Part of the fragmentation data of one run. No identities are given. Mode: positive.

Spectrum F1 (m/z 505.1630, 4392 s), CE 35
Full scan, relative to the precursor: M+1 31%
s, > 50 %: 253.1542
w, ≤ 10 %: 459.0553

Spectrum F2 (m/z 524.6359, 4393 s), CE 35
s, > 50 %: 398.3559
w, ≤ 10 %: 399.2846	418.1780

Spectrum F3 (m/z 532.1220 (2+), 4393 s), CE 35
s, > 50 %: 406.1014
w, ≤ 10 %: 406.8102

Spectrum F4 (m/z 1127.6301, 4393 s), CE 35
s, > 50 %: 868.1926	875.6492	1047.3373	1080.9697	1119.2463
m, 10–50 %: 1011.6320	1083.7571	1090.4680

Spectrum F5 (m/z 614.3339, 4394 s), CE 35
s, > 50 %: 253.0457	596.2642
m, 10–50 %: 344.0642	362.3180	479.1105	487.5261	488.3597	568.6629	586.2652	597.2176

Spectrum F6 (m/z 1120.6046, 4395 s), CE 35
s, > 50 %: 1048.4032	1049.5339	1102.2803
m, 10–50 %: 868.2939	890.1891

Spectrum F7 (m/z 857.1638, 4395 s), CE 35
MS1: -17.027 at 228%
s, > 50 %: 605.0874
m, 10–50 %: 353.0475	604.4109	606.0547
w, ≤ 10 %: 309.1077	352.1857	622.0898	730.3278

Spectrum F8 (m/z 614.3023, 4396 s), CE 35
s, > 50 %: 595.9441
m, 10–50 %: 253.0802	344.1056	362.1661	480.2162	483.7690	488.5367	567.8289	586.1686	597.3447

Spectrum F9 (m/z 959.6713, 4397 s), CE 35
s, > 50 %: 707.1042	787.0370	912.9714
m, 10–50 %: 741.8782	786.0881	819.2208	915.7218	923.0372	942.1924	945.1304

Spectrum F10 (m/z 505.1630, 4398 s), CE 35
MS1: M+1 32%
s, > 50 %: 253.1797	254.2113
m, 10–50 %: 487.5387	492.4488	497.4814
w, ≤ 10 %: 302.9327	401.3794	417.4430	484.3542	488.3770

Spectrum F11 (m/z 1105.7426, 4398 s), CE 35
s, > 50 %: 851.9774	1040.1155	1087.8196
m, 10–50 %: 853.0618	1034.0737	1059.8973

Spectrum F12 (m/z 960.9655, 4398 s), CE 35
s, > 50 %: 846.4765	915.2609
m, 10–50 %: 457.0690	476.4245	681.5443	833.7551	834.6918	837.5007	876.4197	903.9509

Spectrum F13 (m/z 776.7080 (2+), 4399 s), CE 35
s, > 50 %: 523.9087	524.9922	650.1237	758.3476	759.2504
m, 10–50 %: 507.1023	648.9305	650.8251	776.7045	1028.7322

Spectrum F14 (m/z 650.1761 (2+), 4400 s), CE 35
s, > 50 %: 524.1096
m, 10–50 %: 398.0317
w, ≤ 10 %: 352.1007

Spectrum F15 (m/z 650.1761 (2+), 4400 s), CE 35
s, > 50 %: 524.1283
w, ≤ 10 %: 398.0599	524.8377

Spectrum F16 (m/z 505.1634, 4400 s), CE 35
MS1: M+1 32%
s, > 50 %: 253.2704	254.2149
m, 10–50 %: 188.1439	477.4217	487.4252	488.4750
w, ≤ 10 %: 283.1117	337.0595	461.5060	490.3044

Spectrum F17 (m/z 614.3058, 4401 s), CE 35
s, > 50 %: 253.0486	487.3441	488.2757	568.0753	595.4918	596.2187
m, 10–50 %: 344.0867	362.1798	442.4305	596.9870

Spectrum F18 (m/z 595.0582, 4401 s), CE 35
s, > 50 %: 343.0156
w, ≤ 10 %: 307.0372

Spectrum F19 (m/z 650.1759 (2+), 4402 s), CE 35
s, > 50 %: 524.1039
m, 10–50 %: 398.0098
w, ≤ 10 %: 352.1027	603.9833

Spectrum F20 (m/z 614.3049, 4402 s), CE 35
s, > 50 %: 595.8846
m, 10–50 %: 253.2569	344.3102	351.2155	362.0695	487.4573	498.7087	552.5551	568.2614	586.1098

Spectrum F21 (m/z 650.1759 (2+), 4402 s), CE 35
s, > 50 %: 524.1972
w, ≤ 10 %: 398.0610

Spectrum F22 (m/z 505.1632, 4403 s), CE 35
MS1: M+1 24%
s, > 50 %: 253.0808	254.1501	487.3978
m, 10–50 %: 274.9467	313.2380	413.1148	460.1238	460.7315	464.9261	488.1894

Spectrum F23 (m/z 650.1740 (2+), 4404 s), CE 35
s, > 50 %: 524.2247
w, ≤ 10 %: 398.1315

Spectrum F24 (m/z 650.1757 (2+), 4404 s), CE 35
s, > 50 %: 524.0685
m, 10–50 %: 397.9954

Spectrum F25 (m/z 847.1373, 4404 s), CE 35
s, > 50 %: 595.0925
m, 10–50 %: 594.0513	596.1416
w, ≤ 10 %: 551.1552	720.6174	722.0473	769.1138	810.1630	828.5064	829.5507

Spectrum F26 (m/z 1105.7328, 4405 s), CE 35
s, > 50 %: 443.2921	855.1738
m, 10–50 %: 840.4564

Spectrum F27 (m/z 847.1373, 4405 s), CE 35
s, > 50 %: 595.2064	596.1942
m, 10–50 %: 594.4368	597.0120	829.5759
w, ≤ 10 %: 721.6577	722.8137	802.2479	809.2735	839.4326

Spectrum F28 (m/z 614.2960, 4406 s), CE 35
s, > 50 %: 568.0614	596.0533
m, 10–50 %: 312.6995	325.3062	362.1971	442.4661	487.5570	532.1246	596.9572	598.0190

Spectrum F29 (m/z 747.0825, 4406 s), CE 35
s, > 50 %: 493.0672	494.8830	728.6490
m, 10–50 %: 252.8878	341.1699	620.7529	645.0604	700.5834	729.5854	730.1896

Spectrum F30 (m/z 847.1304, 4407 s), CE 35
s, > 50 %: 594.1542	595.2167
m, 10–50 %: 596.1536	720.0589	814.6207
w, ≤ 10 %: 576.4324	633.2642	694.5008	785.6973	828.9124

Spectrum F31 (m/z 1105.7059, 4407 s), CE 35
s, > 50 %: 451.1290	953.7329	955.1458	1061.2754
m, 10–50 %: 949.6956	1068.8663

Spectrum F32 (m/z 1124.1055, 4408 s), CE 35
s, > 50 %: 678.2292	779.0740	883.1083	890.9471	892.4579	991.0665	992.0635	1085.8381	1103.8804	1116.0040

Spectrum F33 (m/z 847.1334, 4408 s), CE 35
s, > 50 %: 594.1562	595.0623	828.2433
m, 10–50 %: 561.8768	720.3948	801.5002
w, ≤ 10 %: 540.5038	587.8197	811.3272	829.4915

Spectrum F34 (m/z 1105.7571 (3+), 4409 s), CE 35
s, > 50 %: 833.4434	915.0359	1034.6602	1124.6108
m, 10–50 %: 719.5417	1041.6088	1087.2278	1088.1396	1125.2183	1956.4406

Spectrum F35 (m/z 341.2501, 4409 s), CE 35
s, > 50 %: 323.2568
w, ≤ 10 %: 109.1292	121.0184	135.1335	149.0516	175.1223	299.2731	305.2031

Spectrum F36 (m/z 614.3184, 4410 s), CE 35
s, > 50 %: 253.0015	394.3412	512.9391	539.4057	540.9799	567.8250	586.4329	595.4881	596.7165	606.1199

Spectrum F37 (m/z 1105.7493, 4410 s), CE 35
s, > 50 %: 831.7981	853.1014	1087.4071
m, 10–50 %: 902.9952	929.5101	1013.9133	1048.4260	1059.8870	1088.0952

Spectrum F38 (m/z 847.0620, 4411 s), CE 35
s, > 50 %: 594.1744
m, 10–50 %: 595.0604	828.4183	829.4122
w, ≤ 10 %: 583.3824	682.3560	721.1541	749.2360	785.4584	801.1172

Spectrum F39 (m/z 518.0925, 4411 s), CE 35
s, > 50 %: 476.7709	499.4825	500.3412
m, 10–50 %: 228.2382	372.2259	391.2953	472.3932	473.7959	481.3776	503.4434

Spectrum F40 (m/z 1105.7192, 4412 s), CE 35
s, > 50 %: 1045.8213	1082.1145	1092.6218
m, 10–50 %: 694.5610	1086.9182

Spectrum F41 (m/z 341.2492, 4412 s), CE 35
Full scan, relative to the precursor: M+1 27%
s, > 50 %: 323.2490
w, ≤ 10 %: 121.0404	135.1193	146.9830	149.1332	217.1597	231.2115	305.2903

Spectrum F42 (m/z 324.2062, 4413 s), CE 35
s, > 50 %: 268.1784
w, ≤ 10 %: 212.0982

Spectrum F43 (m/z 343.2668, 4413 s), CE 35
s, > 50 %: 325.1700
w, ≤ 10 %: 307.1523

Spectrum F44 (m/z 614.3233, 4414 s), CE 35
s, > 50 %: 568.0845	590.6691	597.2314
m, 10–50 %: 421.1027	473.2471	476.1676	571.0472	587.6570	596.4437	605.0535

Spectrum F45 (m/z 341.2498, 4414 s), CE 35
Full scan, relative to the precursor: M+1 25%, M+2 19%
s, > 50 %: 323.2535
w, ≤ 10 %: 121.0177	135.1316	149.0836	161.0834	247.1933	305.2822

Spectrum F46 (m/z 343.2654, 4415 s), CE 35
s, > 50 %: 325.1744
w, ≤ 10 %: 307.1554	314.3445

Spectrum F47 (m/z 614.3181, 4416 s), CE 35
s, > 50 %: 567.9538	595.3450	596.2187
m, 10–50 %: 456.3789	541.6909	557.5373	563.5162	584.5668	597.1954	605.9733

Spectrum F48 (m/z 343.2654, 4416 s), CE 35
s, > 50 %: 325.3204
m, 10–50 %: 324.6871
w, ≤ 10 %: 307.1868

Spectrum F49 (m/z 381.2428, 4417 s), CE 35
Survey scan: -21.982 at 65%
s, > 50 %: 363.2664
w, ≤ 10 %: 211.1548	311.3100	321.0876	322.1519	340.0347	345.3225	346.3121	366.9850

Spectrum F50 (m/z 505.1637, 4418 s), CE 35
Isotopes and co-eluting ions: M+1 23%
s, > 50 %: 253.1486	469.4084	487.4116
m, 10–50 %: 367.4260	407.2805	433.3922	438.9214	473.9930	484.9195	486.2403

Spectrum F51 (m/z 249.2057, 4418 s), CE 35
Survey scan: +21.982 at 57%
s, > 50 %: 172.8070	193.0282	205.1037	231.0110	235.9205
m, 10–50 %: 202.9013	208.8362	211.9407	212.9611	222.0334

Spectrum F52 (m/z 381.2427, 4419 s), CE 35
s, > 50 %: 363.2010
w, ≤ 10 %: 267.1327	293.2714	319.2797	323.0164	337.3203	339.7635	346.3622	364.3072	372.1060

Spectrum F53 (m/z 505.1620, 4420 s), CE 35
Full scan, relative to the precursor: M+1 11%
s, > 50 %: 463.6634	486.5312	487.3441
m, 10–50 %: 253.1978	271.2870	310.3470	313.3264	447.4657	459.1053	461.1959

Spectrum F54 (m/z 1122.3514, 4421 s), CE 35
s, > 50 %: 990.1490
m, 10–50 %: 678.1372	777.9985	878.2930	890.2294	991.1532	1075.9895	1104.0107
w, ≤ 10 %: 778.9371	891.4261

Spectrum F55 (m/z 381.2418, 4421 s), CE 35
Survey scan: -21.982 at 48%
s, > 50 %: 363.3939
m, 10–50 %: 346.2794	362.7610
w, ≤ 10 %: 251.1204	253.2964	307.2325	323.3357	339.8286	345.3876	364.4132

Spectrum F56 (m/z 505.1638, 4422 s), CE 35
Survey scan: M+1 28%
s, > 50 %: 253.1862	486.5559	487.5441
m, 10–50 %: 254.0022	309.2006	458.9138	464.1895	469.4874	484.9445	488.7531

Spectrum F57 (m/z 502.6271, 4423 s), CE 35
s, > 50 %: 484.3442
m, 10–50 %: 241.9997	344.3813	428.1303	435.1537	445.2346	449.2909	459.0048	467.0503	485.4302

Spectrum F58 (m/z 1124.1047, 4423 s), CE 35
s, > 50 %: 991.1865	1084.4253
m, 10–50 %: 678.0352	878.4973	879.2302	880.0288	971.3488	995.7107	1006.9309

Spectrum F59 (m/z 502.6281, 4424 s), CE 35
s, > 50 %: 484.2639	485.2319
m, 10–50 %: 209.1353	327.1256	397.1395	442.7182	444.3662	473.1923	474.1720	493.7331

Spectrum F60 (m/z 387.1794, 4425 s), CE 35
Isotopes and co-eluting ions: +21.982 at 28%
s, > 50 %: 281.0640	368.7631
m, 10–50 %: 118.9679	127.0268	232.9967	263.1248	265.1179	341.0118	377.2048	378.1790

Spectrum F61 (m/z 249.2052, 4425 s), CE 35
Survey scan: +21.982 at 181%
s, > 50 %: 173.0749
m, 10–50 %: 114.9247	116.9400	129.1361	138.9385	149.1719	203.0192	226.0400	231.0771	242.8645

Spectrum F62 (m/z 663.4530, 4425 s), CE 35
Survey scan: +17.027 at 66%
s, > 50 %: 551.4337	607.3829
w, ≤ 10 %: 495.4324	645.1113	654.1849

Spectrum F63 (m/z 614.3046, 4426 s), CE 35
s, > 50 %: 353.2571	568.5325	590.7083	595.4337	596.4189
m, 10–50 %: 283.1932	293.1990	570.6550	573.3121	579.2563

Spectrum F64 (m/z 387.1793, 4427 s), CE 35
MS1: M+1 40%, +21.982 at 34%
s, > 50 %: 281.1622	369.0037
m, 10–50 %: 119.0415	127.0450	145.0571	233.0247	263.0752	265.1492	340.7372	378.3767

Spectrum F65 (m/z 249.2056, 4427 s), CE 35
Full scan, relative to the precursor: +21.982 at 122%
s, > 50 %: 114.8961	173.0938
m, 10–50 %: 117.1466	175.0254	192.9072	202.9773	205.0751	208.1515	221.2204	231.0344

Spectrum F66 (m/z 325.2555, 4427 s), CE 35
s, > 50 %: 269.1747
m, 10–50 %: 268.1561	307.2812
w, ≤ 10 %: 95.0017	171.1427	183.1087	212.1886	213.1883

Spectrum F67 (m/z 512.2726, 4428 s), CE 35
s, > 50 %: 494.5488
m, 10–50 %: 241.0051	414.4943	424.3539	425.5077	470.8706	477.5195	485.4438	493.7861	495.4005

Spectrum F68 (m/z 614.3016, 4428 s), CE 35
s, > 50 %: 595.8134
m, 10–50 %: 267.1983	349.3581	539.8057	553.7109	555.2621	556.7389	567.6758	590.8354	604.3150

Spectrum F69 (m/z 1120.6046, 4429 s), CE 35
s, > 50 %: 877.9242	910.9274	989.9102	993.5002	1087.4062	1102.6599
m, 10–50 %: 321.9545	678.1158

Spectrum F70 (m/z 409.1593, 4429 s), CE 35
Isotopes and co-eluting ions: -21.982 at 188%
s, > 50 %: 390.3601	391.4773
m, 10–50 %: 289.3108	349.1887
w, ≤ 10 %: 251.1414	276.3226	351.3620	367.8182	379.1886	380.3398

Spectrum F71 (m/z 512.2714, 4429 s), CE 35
s, > 50 %: 451.8104	493.6702	494.4196	502.6674
m, 10–50 %: 252.9687	437.4128	438.4989	454.2723	470.8566	484.8716

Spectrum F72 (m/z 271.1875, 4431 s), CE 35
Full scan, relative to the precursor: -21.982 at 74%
s, > 50 %: 253.1600
m, 10–50 %: 170.9920	229.8541	243.1655
w, ≤ 10 %: 143.0668	154.9614	156.9864	215.1519	221.1146	225.2709

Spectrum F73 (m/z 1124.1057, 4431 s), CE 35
s, > 50 %: 879.4518	1036.5522	1061.3134	1106.0300
m, 10–50 %: 657.3799	680.2686	889.6853	989.9626	992.1140	993.6628

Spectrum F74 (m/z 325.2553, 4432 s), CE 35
s, > 50 %: 269.2255
m, 10–50 %: 268.1345	307.2290
w, ≤ 10 %: 156.9652	211.1803	213.2476	225.2271

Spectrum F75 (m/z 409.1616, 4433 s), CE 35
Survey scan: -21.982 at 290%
s, > 50 %: 390.4012
m, 10–50 %: 289.2000	351.2922	391.3615
w, ≤ 10 %: 226.1846	349.2996	363.2391	365.1307	368.2044	379.2022

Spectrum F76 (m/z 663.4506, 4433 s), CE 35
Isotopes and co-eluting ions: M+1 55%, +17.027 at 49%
s, > 50 %: 551.3234	607.4291
w, ≤ 10 %: 495.3934	603.5503	627.4094	645.1475

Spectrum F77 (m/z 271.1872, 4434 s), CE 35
s, > 50 %: 253.2024
w, ≤ 10 %: 76.9388	111.0262	143.0411	147.1038	156.9892	171.0715	183.1585	193.0280	215.1685

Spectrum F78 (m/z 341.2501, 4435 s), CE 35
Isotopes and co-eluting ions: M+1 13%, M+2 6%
s, > 50 %: 323.2656
w, ≤ 10 %: 121.0904	134.9883	245.1829	247.2674	305.2786

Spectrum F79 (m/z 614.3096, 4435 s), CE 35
s, > 50 %: 596.3066
m, 10–50 %: 382.9128	516.8682	525.4835	567.5440	568.7104	572.4478	595.3519	597.1628	605.7440

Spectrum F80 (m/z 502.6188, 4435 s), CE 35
s, > 50 %: 484.4402	485.3078
m, 10–50 %: 353.3361	416.1903	428.3662	456.2654	458.6656	460.5269	474.7212	483.5168

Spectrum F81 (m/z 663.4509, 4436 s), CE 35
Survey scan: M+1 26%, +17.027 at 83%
s, > 50 %: 607.3768
m, 10–50 %: 551.3812
w, ≤ 10 %: 495.3032	617.0441	644.8505

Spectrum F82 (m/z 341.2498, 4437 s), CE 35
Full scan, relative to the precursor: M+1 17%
s, > 50 %: 323.2142
w, ≤ 10 %: 108.9702	121.0781	135.1187	149.0667	161.0443	247.2502	305.2409

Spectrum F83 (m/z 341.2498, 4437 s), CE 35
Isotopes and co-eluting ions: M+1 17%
s, > 50 %: 325.1948
w, ≤ 10 %: 307.2787

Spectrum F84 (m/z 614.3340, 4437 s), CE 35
s, > 50 %: 596.2741
m, 10–50 %: 341.1572	524.0445	568.0759	573.7499	577.9843	579.1943	589.8052	604.3058	605.2896

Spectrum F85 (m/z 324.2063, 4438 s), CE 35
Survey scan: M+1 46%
s, > 50 %: 268.1859
w, ≤ 10 %: 212.1554

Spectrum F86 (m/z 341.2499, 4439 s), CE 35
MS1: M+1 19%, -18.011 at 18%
s, > 50 %: 323.2591
w, ≤ 10 %: 121.0452	135.0874	247.3008	305.2661

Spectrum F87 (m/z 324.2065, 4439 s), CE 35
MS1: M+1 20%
s, > 50 %: 268.1722
w, ≤ 10 %: 212.1276

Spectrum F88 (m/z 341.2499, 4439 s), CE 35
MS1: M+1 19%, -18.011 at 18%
s, > 50 %: 325.2948
w, ≤ 10 %: 307.2937	314.3434

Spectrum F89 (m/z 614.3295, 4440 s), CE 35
s, > 50 %: 550.3351	567.0804	596.0152	596.9731
m, 10–50 %: 361.2278	567.9441	568.8812	571.2114	586.8260	598.7239

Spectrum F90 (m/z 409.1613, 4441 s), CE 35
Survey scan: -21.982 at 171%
s, > 50 %: 390.4246	391.3965
m, 10–50 %: 289.1964	351.2165
w, ≤ 10 %: 295.0579	349.2332	364.1901	367.9609	372.4491	373.3022

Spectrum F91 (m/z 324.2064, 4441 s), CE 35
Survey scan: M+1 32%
s, > 50 %: 268.1808
w, ≤ 10 %: 212.1367

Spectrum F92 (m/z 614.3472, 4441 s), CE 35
s, > 50 %: 595.5721	596.4241
m, 10–50 %: 231.1498	352.6980	553.8612	568.4089	571.4695	583.4838	586.5222	605.4715

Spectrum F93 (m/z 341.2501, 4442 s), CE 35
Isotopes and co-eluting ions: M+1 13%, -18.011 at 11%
s, > 50 %: 325.1985
w, ≤ 10 %: 307.3287

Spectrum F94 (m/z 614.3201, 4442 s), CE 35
s, > 50 %: 596.3820
m, 10–50 %: 420.8960	540.1780	567.8497	568.5515	573.3569	583.0739	590.8399	595.2018	597.7182

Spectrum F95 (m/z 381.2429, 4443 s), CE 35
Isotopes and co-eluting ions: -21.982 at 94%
s, > 50 %: 363.2380
m, 10–50 %: 346.4128	364.2929
w, ≤ 10 %: 311.2453	321.1115	328.2448	339.7736	345.1632	371.3359

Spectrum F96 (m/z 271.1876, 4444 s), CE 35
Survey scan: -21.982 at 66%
s, > 50 %: 253.2709
m, 10–50 %: 157.1875
w, ≤ 10 %: 97.0366	143.1373	147.0090	165.0235	171.0126	229.2852	230.0038	261.8922

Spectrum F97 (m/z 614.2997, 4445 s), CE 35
s, > 50 %: 361.2057	595.8554
m, 10–50 %: 279.2795	477.3723	526.2446	553.9160	567.7958	572.6625	592.0889	596.6392

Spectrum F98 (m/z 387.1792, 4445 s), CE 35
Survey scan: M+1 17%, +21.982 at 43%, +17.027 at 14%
s, > 50 %: 126.9980	263.0704	264.1310	282.1483	370.3316
m, 10–50 %: 118.9697	233.8943	266.1948	281.1120	327.8937

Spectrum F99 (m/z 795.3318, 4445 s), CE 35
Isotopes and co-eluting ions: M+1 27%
s, > 50 %: 409.1281
m, 10–50 %: 492.5412	734.5526	773.2194	776.8069
w, ≤ 10 %: 281.1443	529.7401	620.9972	756.5319	759.6511

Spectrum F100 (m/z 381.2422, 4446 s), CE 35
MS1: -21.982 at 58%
s, > 50 %: 363.2457
m, 10–50 %: 346.4128
w, ≤ 10 %: 328.3920	335.1891	339.9043	364.3619	371.8550

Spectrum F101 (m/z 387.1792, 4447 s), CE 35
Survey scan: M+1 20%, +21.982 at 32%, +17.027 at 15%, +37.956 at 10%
s, > 50 %: 126.9985	263.0562	281.0510
m, 10–50 %: 119.0177	136.9522	144.8392	233.0421	245.0572	265.1498	369.2454

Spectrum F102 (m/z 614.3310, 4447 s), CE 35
s, > 50 %: 567.7733	596.0012
m, 10–50 %: 342.2847	351.2433	514.3614	523.9087	556.9925	578.2792	590.8071	596.7571

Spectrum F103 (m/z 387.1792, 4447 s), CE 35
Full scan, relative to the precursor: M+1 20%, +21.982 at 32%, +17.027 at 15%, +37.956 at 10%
s, > 50 %: 126.9104	281.0734	370.4292
m, 10–50 %: 119.1499	263.3291	264.2105	266.2872	282.1372	342.6849	369.6693

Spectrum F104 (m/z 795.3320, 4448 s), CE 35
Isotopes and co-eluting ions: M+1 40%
s, > 50 %: 409.3266
m, 10–50 %: 661.3451	749.5344	759.1452	766.4203	776.9625	777.9021	786.0043
w, ≤ 10 %: 520.0179	759.8748

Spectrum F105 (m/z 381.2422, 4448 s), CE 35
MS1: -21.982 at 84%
s, > 50 %: 363.2699
w, ≤ 10 %: 122.9208	328.2542	329.3500	339.9441	346.3421	364.4313	371.9574

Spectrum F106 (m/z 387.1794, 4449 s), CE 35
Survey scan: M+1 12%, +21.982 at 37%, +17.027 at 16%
s, > 50 %: 263.0474	281.1463
m, 10–50 %: 119.0380	126.9837	145.0259	233.0651	245.0942	265.1828	368.4120	369.2067

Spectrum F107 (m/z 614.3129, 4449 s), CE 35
s, > 50 %: 567.9162	595.4960	596.3420	605.2506
m, 10–50 %: 383.1523	450.3889	550.9427	553.7619	578.2192	597.5037

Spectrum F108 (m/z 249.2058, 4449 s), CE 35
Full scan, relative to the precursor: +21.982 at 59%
s, > 50 %: 172.9986
m, 10–50 %: 115.1289	231.0866
w, ≤ 10 %: 95.0386	112.9305	117.0093	158.9120	175.0040	208.0924	226.1011

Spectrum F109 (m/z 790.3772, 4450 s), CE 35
s, > 50 %: 633.9443	744.0712	772.2321
m, 10–50 %: 445.3138	670.4132	697.6486	718.5162	729.2670	766.8024	773.4583

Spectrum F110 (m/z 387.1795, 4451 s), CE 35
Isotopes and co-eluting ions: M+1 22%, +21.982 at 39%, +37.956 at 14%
s, > 50 %: 262.9826	281.0861
m, 10–50 %: 118.9712	127.0236	137.1112	145.0423	233.0719	245.1817	265.0945	369.3372

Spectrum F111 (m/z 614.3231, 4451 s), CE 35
s, > 50 %: 401.2709	425.2368	590.7401	595.7449	604.9793
m, 10–50 %: 528.3962	567.3801	577.8809	588.2182	593.2256

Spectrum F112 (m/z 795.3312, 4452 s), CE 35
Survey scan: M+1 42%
s, > 50 %: 409.2731	776.7479
m, 10–50 %: 686.0779	749.8915	750.9039	751.9122	759.7343	764.6509	771.7320	777.4630

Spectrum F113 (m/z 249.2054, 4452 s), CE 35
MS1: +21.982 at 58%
s, > 50 %: 172.9515
m, 10–50 %: 114.9227	231.1934
w, ≤ 10 %: 101.0190	116.9804	175.0069	191.1707	193.0580	208.0335	213.1188

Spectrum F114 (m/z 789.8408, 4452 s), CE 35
s, > 50 %: 771.9448
m, 10–50 %: 583.7994	590.9096	721.1467	743.7996	744.7408	762.4739	773.0338	777.1982	788.3118

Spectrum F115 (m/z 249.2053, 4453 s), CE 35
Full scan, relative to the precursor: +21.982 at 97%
s, > 50 %: 173.0601
m, 10–50 %: 114.9475	116.9259	208.1762	231.0882
w, ≤ 10 %: 100.8977	174.9648	189.1552	193.0932	203.1759

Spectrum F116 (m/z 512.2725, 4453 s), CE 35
s, > 50 %: 466.2435	482.9109	494.3441	503.2023
m, 10–50 %: 272.8074	391.1931	421.4247	431.6636	476.4630	493.1577

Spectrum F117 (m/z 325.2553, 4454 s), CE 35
s, > 50 %: 269.2361
m, 10–50 %: 268.1821	307.2993
w, ≤ 10 %: 108.9393	183.0340	213.0982	225.2508	297.0638

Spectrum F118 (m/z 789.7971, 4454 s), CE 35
s, > 50 %: 771.3049
m, 10–50 %: 326.1846	402.2480	661.0810	670.2915	729.4072	743.4816	757.8463	772.4717	781.4106

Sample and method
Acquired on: LTQ-FT (Thermo Fisher Scientific)
Sample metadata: blank injection
Data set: LC-MS analysis of parsley
